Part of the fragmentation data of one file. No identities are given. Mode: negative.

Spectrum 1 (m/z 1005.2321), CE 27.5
311.0565 50
283.0614 34
270.0492 20
269.0459 999
268.0381 103
133.0295 23

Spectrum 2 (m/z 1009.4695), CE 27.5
911.5035 48
96.9600 999
79.9574 53

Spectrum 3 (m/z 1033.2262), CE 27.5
283.0615 328
268.0380 280
253.0509 999
252.0433 20
240.0431 88

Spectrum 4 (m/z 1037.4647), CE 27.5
1037.4657 23
939.4971 54
96.9600 999
79.9574 72

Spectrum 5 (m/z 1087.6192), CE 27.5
483.2733 709
256.2366 22
255.2332 999
227.0329 34
152.9958 281
78.9590 120

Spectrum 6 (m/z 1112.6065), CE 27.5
596.2932 32
595.2900 999
315.0492 78
280.2369 20
279.2332 713
241.0121 312
223.0018 27
152.9959 526
96.9695 103
78.9590 454

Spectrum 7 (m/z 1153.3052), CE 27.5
387.1452 162
369.1344 70
339.0872 67
311.0568 43
269.0456 999
268.0377 80
181.0508 67
166.0270 42
151.0400 89
136.0166 54

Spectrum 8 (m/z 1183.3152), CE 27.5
417.1559 181
402.1320 20
387.1088 31
311.0564 53
270.0491 25
269.0457 999
268.0379 74
181.0508 128
166.0271 98
151.0036 32

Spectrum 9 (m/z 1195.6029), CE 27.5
677.4979 378
451.3295 36
311.0563 37
269.0457 999
268.0380 89
225.1610 45
133.0294 21
83.0502 34

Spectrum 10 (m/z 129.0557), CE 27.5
129.0559 999
119.6878 62
91.8546 57
85.0297 54
50.1369 42

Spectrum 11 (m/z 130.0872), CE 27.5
130.0872 999
73.0294 19

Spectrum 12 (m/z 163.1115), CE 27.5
163.1130 999
119.0499 775
94.2405 227
87.8499 182
80.5347 188
63.4617 148
54.4927 172

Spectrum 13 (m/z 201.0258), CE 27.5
201.0261 142
159.0153 52
157.0357 53
59.0139 999

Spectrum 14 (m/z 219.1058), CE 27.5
59.0139 999

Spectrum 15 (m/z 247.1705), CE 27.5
247.1704 999
231.1392 6

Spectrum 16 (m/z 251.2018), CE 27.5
251.2019 999
142.0115 5
59.0138 8

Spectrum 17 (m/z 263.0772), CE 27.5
59.0138 999

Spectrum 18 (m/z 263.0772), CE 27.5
59.0139 999

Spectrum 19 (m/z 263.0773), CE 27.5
59.0139 999

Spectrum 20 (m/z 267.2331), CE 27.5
267.2332 999
59.0138 20

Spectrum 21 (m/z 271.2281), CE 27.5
271.2281 560
59.0139 999

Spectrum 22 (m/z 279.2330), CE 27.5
279.2330 999
261.2216 5
129.1493 5

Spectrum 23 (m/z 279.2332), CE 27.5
279.2331 999
259.2070 5
92.1167 9

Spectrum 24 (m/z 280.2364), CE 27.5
280.2364 999
114.9967 5
107.0048 5

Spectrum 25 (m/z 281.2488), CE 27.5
281.2487 999
124.9145 5

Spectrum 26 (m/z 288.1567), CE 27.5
61.9883 999

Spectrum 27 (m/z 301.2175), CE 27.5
301.2177 999
61.9883 5
59.0138 6

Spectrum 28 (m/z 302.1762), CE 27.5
166.1236 540
84.0454 999

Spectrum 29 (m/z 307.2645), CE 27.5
307.2645 999
92.1167 9
61.9885 6
59.0138 7

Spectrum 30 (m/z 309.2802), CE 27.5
309.2804 999
304.7437 5
96.9598 21

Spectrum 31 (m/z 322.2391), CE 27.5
279.2330 999

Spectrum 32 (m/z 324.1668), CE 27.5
130.0873 999

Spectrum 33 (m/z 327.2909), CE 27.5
327.2909 999
325.2764 9
309.2813 28
281.2849 15
169.1604 12
141.1286 12
59.0137 11

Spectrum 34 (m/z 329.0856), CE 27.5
134.0472 39
61.9884 999

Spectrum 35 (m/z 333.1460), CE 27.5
129.0558 999

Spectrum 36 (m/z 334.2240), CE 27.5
61.9884 999

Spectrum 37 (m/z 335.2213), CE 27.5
335.2208 180
253.2175 999
59.0139 211

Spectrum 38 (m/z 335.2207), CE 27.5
335.2205 166
253.2174 999
92.1174 22
59.0139 192

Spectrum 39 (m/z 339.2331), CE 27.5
339.2332 373
163.1129 999

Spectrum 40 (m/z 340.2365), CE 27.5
340.2367 368
164.1161 410
163.1129 999

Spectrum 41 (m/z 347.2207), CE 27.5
347.2212 182
265.2175 999
59.0139 244

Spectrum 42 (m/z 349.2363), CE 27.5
349.2368 170
267.2331 999
59.0139 232

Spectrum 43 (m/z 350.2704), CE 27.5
350.2705 338
88.0403 999

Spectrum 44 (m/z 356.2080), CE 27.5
61.9884 999

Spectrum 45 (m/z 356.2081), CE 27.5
61.9884 999

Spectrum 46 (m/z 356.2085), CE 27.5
61.9883 999

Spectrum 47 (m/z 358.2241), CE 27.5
61.9884 999

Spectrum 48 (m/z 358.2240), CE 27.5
61.9884 999

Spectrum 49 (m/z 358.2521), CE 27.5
258.2237 263
258.1542 342
61.9884 999
59.0139 507

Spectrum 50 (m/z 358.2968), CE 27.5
59.0140 999

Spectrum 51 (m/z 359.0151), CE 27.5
359.0155 44
299.0111 33
217.0033 703
201.0259 207
198.9197 31
174.9926 252
159.0152 32
156.9993 85
114.9887 39
59.0139 999

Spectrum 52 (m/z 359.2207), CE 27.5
359.2209 191
277.2176 999
59.0139 273

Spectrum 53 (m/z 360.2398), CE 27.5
61.9884 999

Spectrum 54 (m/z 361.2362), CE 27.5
361.2367 220
279.2331 999
59.0139 194

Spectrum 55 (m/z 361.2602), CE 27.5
59.0139 999

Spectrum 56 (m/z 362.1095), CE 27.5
61.9883 999
59.0138 83

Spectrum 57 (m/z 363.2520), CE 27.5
363.2521 235
281.2487 999
59.0139 171

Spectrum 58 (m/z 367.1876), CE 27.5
61.9884 999

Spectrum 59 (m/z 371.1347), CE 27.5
59.0139 999

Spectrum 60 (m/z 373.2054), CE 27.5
277.2173 999

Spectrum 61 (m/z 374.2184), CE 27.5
61.9883 999

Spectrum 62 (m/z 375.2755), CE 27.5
59.0139 999

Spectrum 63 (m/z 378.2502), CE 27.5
61.9884 999

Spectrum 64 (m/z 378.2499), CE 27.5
61.9884 999

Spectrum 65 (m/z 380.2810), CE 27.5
59.0139 999

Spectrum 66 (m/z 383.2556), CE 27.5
61.9883 999

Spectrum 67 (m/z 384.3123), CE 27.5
59.0139 999

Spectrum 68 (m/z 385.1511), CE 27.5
59.0139 999

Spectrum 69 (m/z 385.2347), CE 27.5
61.9884 999

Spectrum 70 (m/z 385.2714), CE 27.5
61.9884 999
59.0139 26

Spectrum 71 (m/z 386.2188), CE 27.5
61.9884 999

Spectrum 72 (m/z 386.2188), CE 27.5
61.9884 999

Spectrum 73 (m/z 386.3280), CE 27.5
59.0139 999

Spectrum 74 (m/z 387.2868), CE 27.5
61.9884 999
59.0139 34

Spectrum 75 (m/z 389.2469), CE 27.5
280.4231 136
230.4994 143
197.5758 121
172.7816 132
140.5054 121
134.8047 132
89.0244 587
61.9883 746
59.2353 124
59.0138 999

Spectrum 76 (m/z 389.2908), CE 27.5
59.0139 999

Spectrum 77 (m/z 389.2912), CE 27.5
59.0139 999

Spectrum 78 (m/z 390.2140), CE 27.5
61.9884 999

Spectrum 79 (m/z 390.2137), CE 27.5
61.9883 999

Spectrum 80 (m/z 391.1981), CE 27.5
78.9589 20
59.0139 999

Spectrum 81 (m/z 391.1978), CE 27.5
59.0139 999

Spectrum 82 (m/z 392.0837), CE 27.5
167.0351 56
123.0452 22
61.9883 999

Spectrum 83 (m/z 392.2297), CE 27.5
63.9925 20
61.9884 999

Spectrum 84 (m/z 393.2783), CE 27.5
362.2243 429
238.9632 505
160.9801 477
84.0090 999
61.9882 416
59.0138 887

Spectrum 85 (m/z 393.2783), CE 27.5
68.9271 617
65.0140 450
63.0945 562
59.0138 999

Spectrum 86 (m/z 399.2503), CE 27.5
61.9884 999

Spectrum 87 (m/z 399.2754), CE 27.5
356.2288 956
116.9285 999
77.4400 561
58.2385 591
50.6212 549

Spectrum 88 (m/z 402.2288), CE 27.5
339.2331 61
163.1128 87
61.9884 999

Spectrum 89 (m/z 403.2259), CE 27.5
392.9482 76
370.8807 62
241.7603 69
95.0182 66
61.9883 999
59.0139 733

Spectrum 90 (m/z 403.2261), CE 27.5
257.3799 69
240.3586 70
138.2659 78
97.3854 72
92.1033 69
70.7507 72
61.9884 999
61.3183 65
59.0137 404
57.8701 63

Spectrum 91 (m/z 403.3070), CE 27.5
59.0139 999

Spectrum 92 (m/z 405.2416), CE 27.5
355.4604 117
271.7883 109
120.2203 115
108.1793 106
102.7012 122
99.2145 112
92.6568 164
62.6781 107
61.9883 999
59.0140 914

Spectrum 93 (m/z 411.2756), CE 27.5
59.0139 999

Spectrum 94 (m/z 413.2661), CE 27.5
61.9884 999
59.0139 26

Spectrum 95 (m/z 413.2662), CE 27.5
351.3266 26
61.9884 999
59.0139 129

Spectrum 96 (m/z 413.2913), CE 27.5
59.0139 999

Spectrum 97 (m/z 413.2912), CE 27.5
59.0139 999

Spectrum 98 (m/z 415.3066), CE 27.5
59.0139 999

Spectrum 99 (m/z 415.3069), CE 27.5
59.0139 999

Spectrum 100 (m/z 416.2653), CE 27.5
61.9884 999
61.0182 137
60.0173 109
59.0140 599

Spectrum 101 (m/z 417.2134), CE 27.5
121.0297 37
88.9881 34
85.0296 29
59.0139 999

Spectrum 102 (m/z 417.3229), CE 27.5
59.0139 999

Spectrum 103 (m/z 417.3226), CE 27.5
59.0139 999

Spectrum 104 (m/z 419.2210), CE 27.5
399.4522 709
240.8969 694
213.8470 680
204.1201 720
92.1239 833
61.9882 955
59.0139 999

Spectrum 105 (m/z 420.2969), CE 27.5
61.9884 999
61.0181 45
60.0172 37
59.0139 209

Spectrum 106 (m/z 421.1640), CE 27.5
421.1638 999
371.7634 36
289.6082 38
163.5992 35
143.5805 41
103.7983 34
72.1588 32
59.0139 51

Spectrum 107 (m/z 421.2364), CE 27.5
339.2332 509
163.1129 999

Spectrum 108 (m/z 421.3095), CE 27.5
383.0266 537
339.1993 999
213.7968 538
208.1219 592
117.0378 694

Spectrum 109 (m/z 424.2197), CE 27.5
361.2233 59
61.9884 999

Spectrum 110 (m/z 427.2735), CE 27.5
427.2728 999
307.2837 81
119.1299 81
78.9591 96
59.0140 861

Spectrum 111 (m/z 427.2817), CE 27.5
61.9884 999

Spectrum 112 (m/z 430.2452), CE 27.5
61.9884 999
59.0139 116

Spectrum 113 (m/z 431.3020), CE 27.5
61.9884 27
59.0139 999

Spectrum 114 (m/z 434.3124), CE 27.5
371.3174 51
61.9884 999

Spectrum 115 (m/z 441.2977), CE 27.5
96.9600 219
79.9574 29
61.9884 999

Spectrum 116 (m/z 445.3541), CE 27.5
283.2650 49
59.0139 999

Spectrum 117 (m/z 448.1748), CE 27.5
61.9884 999

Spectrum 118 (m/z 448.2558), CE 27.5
61.9883 999

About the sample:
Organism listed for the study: Glycine max
MS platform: Q Exactive
Dataset: Reference metabolome of Glycine max, several tissues, redundant spectra removed
